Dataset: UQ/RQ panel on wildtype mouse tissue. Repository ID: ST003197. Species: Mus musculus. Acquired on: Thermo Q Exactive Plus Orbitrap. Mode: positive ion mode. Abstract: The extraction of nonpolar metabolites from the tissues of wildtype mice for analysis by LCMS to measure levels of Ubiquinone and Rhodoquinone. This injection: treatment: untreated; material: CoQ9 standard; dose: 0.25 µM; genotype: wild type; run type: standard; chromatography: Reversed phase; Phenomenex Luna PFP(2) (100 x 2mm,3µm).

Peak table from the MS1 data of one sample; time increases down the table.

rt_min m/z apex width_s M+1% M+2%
4.30 774.433 2.3e4 11 - -
4.30 990.709 2.2e4 14 - -
4.30 787.468 2.1e4 4 - -
4.30 724.621 2.0e4 9 - -
4.30 699.536 1.9e4 12 - -
4.30 713.549 1.8e4 12 - -
4.30 834.598 1.6e4 2 - -
4.31 655.493 3.9e4 123 - -
4.31 614.487 3.8e4 16 - -
4.31 730.417 3.7e4 23 - -
4.31 839.657 3.5e4 6 - -
4.31 615.487 3.5e4 24 - -
4.31 677.460 3.3e4 9 - -
4.31 770.616 3.3e4 33 - -
4.31 857.664 3.3e4 6 - -
4.31 903.646 3.1e4 15 - -
4.31 733.546 2.8e4 7 - -
4.31 666.460 2.8e4 8 - -
4.31 689.527 2.7e4 10 - -
4.31 967.711 2.7e4 6 - -
4.31 942.722 2.6e4 10 - -
4.31 842.704 2.5e4 9 - -
4.31 916.692 2.5e4 5 - -
4.31 971.730 2.1e4 10 - -
4.31 788.897 2.0e4 12 - -
4.31 961.716 1.9e4 14 - -
4.31 817.601 1.9e4 9 - -
4.31 990.689 1.9e4 4 - -
4.31 768.635 1.8e4 7 - -
4.31 804.585 1.7e4 6 - -
4.32 710.478 3.5e4 5 - -
4.32 863.643 3.4e4 13 - -
4.32 684.550 3.0e4 7 - -
4.32 796.669 2.7e4 12 - -
4.32 752.630 2.6e4 10 - -
4.32 798.653 2.4e4 7 - -
4.32 959.717 2.4e4 15 - -
4.32 828.619 2.3e4 13 - -
4.32 680.587 2.3e4 7 - -
4.32 847.625 2.1e4 14 - -
4.32 879.740 1.9e4 7 - -
4.32 975.763 1.9e4 6 - -
4.32 627.465 1.6e4 13 - -
4.33 638.563 3.2e4 6 - -
4.33 952.720 2.6e4 11 - -
4.33 756.593 2.4e4 7 - -
4.33 614.798 2.0e4 6 - -
4.33 650.549 2.0e4 10 - -
4.33 618.506 1.9e4 5 - -
4.33 751.516 1.8e4 8 - -
4.33 651.553 1.7e4 7 - -
4.34 714.433 2.2e4 4 - -
4.34 873.623 2.1e4 3 - -
4.34 630.782 2.0e4 20 - -
4.34 971.750 1.9e4 6 - -
4.34 975.747 1.8e4 7 - -
4.36 809.570 2.8e4 6 - -
4.36 700.556 2.7e4 9 - -
4.36 954.743 2.5e4 10 - -
4.36 890.660 2.2e4 7 - -
4.36 714.452 2.0e4 9 - -
4.36 717.415 1.9e4 3 - -
4.36 854.604 1.6e4 6 - -
4.37 771.619 3.7e4 11 - -
4.37 857.653 3.7e4 6 - -
4.37 879.620 3.5e4 6 - -
4.37 799.162 3.5e4 2 - -
4.37 793.546 3.0e4 10 - -
4.37 761.568 2.9e4 6 60 -
4.37 966.747 2.8e4 5 - -
4.37 851.589 2.8e4 5 - -
4.37 962.736 2.5e4 12 - -
4.37 737.496 2.5e4 8 - -
4.37 668.614 2.2e4 31 - -
4.37 821.602 1.8e4 6 - -
4.38 775.579 3.2e4 16 - -
4.38 684.542 2.8e4 8 - -
4.38 660.501 2.6e4 8 - -
4.38 616.594 2.6e4 14 - -
4.38 743.590 2.5e4 5 - -
4.38 779.095 2.2e4 10 - -
4.38 606.535 2.1e4 9 - -
4.38 837.136 1.9e4 6 - -
4.38 713.558 1.8e4 5 - -
4.40 852.693 3.4e4 5 - -
4.40 894.172 2.5e4 7 - -
4.40 652.564 2.4e4 7 - -
4.40 848.628 2.2e4 18 - -
4.40 698.548 1.8e4 4 50 -
4.40 960.710 1.7e4 7 - -
4.41 926.712 3.7e4 9 - -
4.41 815.615 3.6e4 6 - -
4.41 656.226 2.9e4 2 - -
4.41 766.664 2.8e4 11 - -
4.41 733.535 2.7e4 16 - -
4.41 901.656 2.7e4 9 - -
4.41 863.629 2.6e4 6 - -
4.41 636.565 2.4e4 10 - -
4.41 630.489 2.3e4 8 - -
4.41 717.559 2.3e4 7 - -
4.41 664.572 2.3e4 4 - -
4.41 819.593 2.2e4 10 - -
4.41 967.693 2.1e4 4 - -
4.42 722.631 3.1e4 4 48 -
4.42 839.671 3.1e4 7 - -
4.42 792.668 2.8e4 6 - -
4.42 810.675 2.2e4 4 - -
4.42 701.541 2.2e4 18 - -
4.42 623.377 2.1e4 6 - -
4.42 819.600 1.9e4 9 - -
4.42 751.501 1.6e4 3 - -
4.43 808.655 3.3e4 5 - -
4.43 792.682 2.8e4 9 - -
4.43 878.734 2.7e4 6 - -
4.43 829.602 2.5e4 4 - -
4.43 856.646 2.4e4 9 - -
4.43 755.582 2.3e4 5 - -
4.43 853.610 2.2e4 6 - -
4.43 661.443 2.2e4 6 - -
4.44 872.781 3.8e4 11 - -
4.44 968.751 3.3e4 8 - -
4.44 789.611 3.1e4 14 - -
4.44 827.606 3.0e4 10 - -
4.44 952.737 2.8e4 7 - -
4.44 716.544 2.8e4 4 - -
4.44 970.751 2.7e4 6 - -
4.44 856.660 2.7e4 15 - -
4.44 837.587 2.7e4 5 - -
4.44 802.614 2.7e4 9 - -
4.44 638.569 2.3e4 9 - -
4.44 828.640 2.3e4 4 - -
4.44 963.729 2.3e4 9 80 -
4.44 916.788 2.0e4 11 - -
4.44 620.538 1.9e4 9 - -
4.44 721.484 1.8e4 9 - -
4.44 958.720 1.8e4 2 - -
4.45 953.730 3.2e4 14 - -
4.45 764.654 2.9e4 8 - -
4.45 766.515 2.8e4 14 - -
4.45 781.668 1.7e4 3 - -
4.46 678.593 3.7e4 11 43 -
4.46 843.696 2.8e4 6 - -
4.46 723.502 2.6e4 12 - -
4.46 850.712 2.4e4 4 - -
4.46 694.464 2.3e4 11 - -
4.46 860.718 2.0e4 7 - -
4.46 824.691 1.8e4 3 - -
4.46 606.544 1.8e4 10 - -
4.46 873.754 1.8e4 7 - -
4.47 608.571 3.3e4 17 - -
4.47 838.709 3.0e4 8 - -
4.47 816.648 2.9e4 2 - -
4.47 837.606 2.3e4 7 - -
4.47 666.615 2.2e4 7 - -
4.47 617.525 2.0e4 2 - -
4.47 696.637 1.8e4 15 - -
4.47 977.742 1.8e4 6 - -
4.48 694.625 2.5e4 6 - -
4.48 685.557 2.1e4 22 - -
4.48 737.638 1.6e4 5 - -
4.50 680.608 3.4e4 15 - -
4.50 634.558 3.1e4 6 47 -
4.50 874.803 3.1e4 8 - -
4.50 744.578 3.0e4 12 - -
4.50 778.673 2.7e4 6 - -
4.50 944.721 2.7e4 15 - -
4.50 756.600 2.2e4 6 - -
4.50 819.587 2.1e4 9 - -
4.50 795.677 2.0e4 11 - -
4.50 636.580 1.9e4 5 - -
4.50 631.568 1.9e4 11 - -
4.50 727.589 1.8e4 7 - -
4.50 826.649 1.8e4 5 - -
4.51 871.183 4.0e4 2 - -
4.51 673.484 3.7e4 12 - -
4.51 679.469 3.7e4 6 - -
4.51 872.181 3.7e4 2 - -
4.51 873.182 3.6e4 2 - -
4.51 692.618 3.1e4 6 - -
4.51 967.700 2.8e4 8 - -
4.51 879.740 2.6e4 10 - -
4.51 890.650 2.6e4 5 - -
4.51 971.749 2.4e4 10 - -
4.51 745.578 2.3e4 8 - -
4.51 707.479 2.3e4 9 - -
4.51 602.524 2.2e4 15 - -
4.51 714.438 2.2e4 3 - -
4.51 834.723 2.1e4 4 - -
4.51 653.477 2.1e4 2 - -
4.51 656.505 2.0e4 9 - -
4.51 749.517 2.0e4 4 - -
4.51 682.489 1.7e4 16 - -
4.51 630.488 1.6e4 6 - -
4.52 916.673 3.9e4 16 - -
4.52 855.636 3.8e4 6 - -
4.52 852.729 3.3e4 11 - -
4.52 789.592 2.9e4 5 - -
4.52 692.607 2.8e4 9 41 -
4.52 899.757 2.7e4 7 - -
4.52 903.666 2.7e4 4 - -
